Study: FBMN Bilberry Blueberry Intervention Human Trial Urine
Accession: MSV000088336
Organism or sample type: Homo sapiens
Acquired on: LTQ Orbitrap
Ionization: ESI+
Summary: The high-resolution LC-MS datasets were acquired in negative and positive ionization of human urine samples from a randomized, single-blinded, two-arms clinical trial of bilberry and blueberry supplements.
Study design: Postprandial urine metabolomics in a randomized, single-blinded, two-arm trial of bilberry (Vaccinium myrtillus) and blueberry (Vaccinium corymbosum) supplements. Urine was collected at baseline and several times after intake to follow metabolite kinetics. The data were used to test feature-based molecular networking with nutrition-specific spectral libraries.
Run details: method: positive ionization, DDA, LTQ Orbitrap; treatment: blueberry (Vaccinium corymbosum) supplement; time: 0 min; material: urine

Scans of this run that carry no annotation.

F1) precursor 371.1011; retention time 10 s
strong (>30%): 341.0519 355.0691
medium (5-30%): 93.8621 93.8773 93.8907 93.9043 93.9203 120.0934 131.0374 131.0468 131.0593 195.7789 195.8031 195.8199 195.8801 195.9054 195.9872 200.1870 270.2110 340.9458 342.9985 352.9257

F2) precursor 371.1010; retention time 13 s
strong (>30%): 341.0655 355.0691
medium (5-30%): 93.8603 93.8658 93.9099 93.9364 93.9627 120.0832 131.0476 131.0751 131.0967 131.1260 195.7796 195.8009 195.8149 195.8407 195.8945 195.9760 200.1862 270.1870 342.9934 352.8950

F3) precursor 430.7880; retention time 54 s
strong (>30%): 332.8033 412.7521
medium (5-30%): 120.0879 131.0747 131.0927 131.1209 131.1331 195.7821 195.8643 195.9339 195.9590 196.0097 196.0373 200.1828 270.1949 332.7715 341.0317 341.0697 342.9993 362.8630 384.8058 412.7998

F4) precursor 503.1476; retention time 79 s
strong (>30%): 322.0760 341.0125 341.0531 466.8437
medium (5-30%): 131.1079 131.1353 168.0641 182.0802 195.8794 195.9402 196.0061 196.0851 200.1827 270.1864 281.0509 299.0605 304.0673 340.9145 342.9872 352.8974 409.2726 474.9040

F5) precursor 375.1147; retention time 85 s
strong (>30%): 243.0723
medium (5-30%): 93.9122 93.9231 93.9463 128.0451 195.9738 200.1820 260.1963 270.2116 341.0659
weak (<5%): 93.8849 93.8927 93.9016 93.9761 120.0941 172.9353 195.8941 195.9302 196.0415 321.0805 342.9958 352.9312

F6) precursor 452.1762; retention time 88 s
strong (>30%): 321.0812
medium (5-30%): 145.0493 200.1831 341.0361
weak (<5%): 120.0910 131.1302 131.1393 131.1711 172.9305 195.8817 195.9134 195.9493 195.9589 195.9957 196.0452 196.0718 196.1255 196.1484 270.2015 323.9166 342.9740 352.9189

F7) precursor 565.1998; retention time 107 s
strong (>30%): 283.1033 341.0389
medium (5-30%): 151.0612 195.8206 195.8429 195.8814 195.9245 195.9904 196.0388 196.1004 196.1197 200.1817 270.1967 323.8579 341.0940 342.9944 352.9079 362.1893 409.2918 466.8505 474.9187 480.3462

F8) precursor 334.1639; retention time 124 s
strong (>30%): 190.9882 201.1231 229.1177 316.1503
medium (5-30%): 93.9168 93.9322 93.9415 93.9593 93.9850 94.0147 155.0698 191.0555 195.9337 196.0021 196.0164 196.0401 196.0737 196.1059 196.1280 196.1847 200.1846 239.0922

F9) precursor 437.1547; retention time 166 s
strong (>30%): 261.1229
medium (5-30%): 120.0790 131.1687 195.8454 195.9370 195.9852 196.0372 200.1786 270.1775 340.9969 341.0385 342.9962 352.8823 409.2648
weak (<5%): 131.1220 172.9143 195.8204 196.0171 196.0741 196.1569 250.1917 348.9197

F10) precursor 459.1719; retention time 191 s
strong (>30%): 197.0917 326.1341
medium (5-30%): 131.0759 131.0917 131.1115 131.1358 131.1512 194.0269 195.7769 195.8085 195.8263 195.8446 195.8882 195.9184 195.9578 195.9812 200.1783 283.0744 341.0098 341.0610 342.9894 441.1622

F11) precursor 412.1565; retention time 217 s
strong (>30%): 282.0936
medium (5-30%): 219.1044 236.0913 236.1309 341.0545 394.1449
weak (<5%): 195.8324 195.9528 195.9931 200.1760 342.9908 352.9417

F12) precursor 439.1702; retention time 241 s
strong (>30%): 263.1387 341.0816
medium (5-30%): 131.1344 131.1763 195.8771 195.9119 195.9339 195.9558 195.9733 196.0393 196.1430 196.1862 200.1780 263.0529 270.2039 275.0177 340.9583 341.1229 342.9852 352.9391 377.0615 421.0434
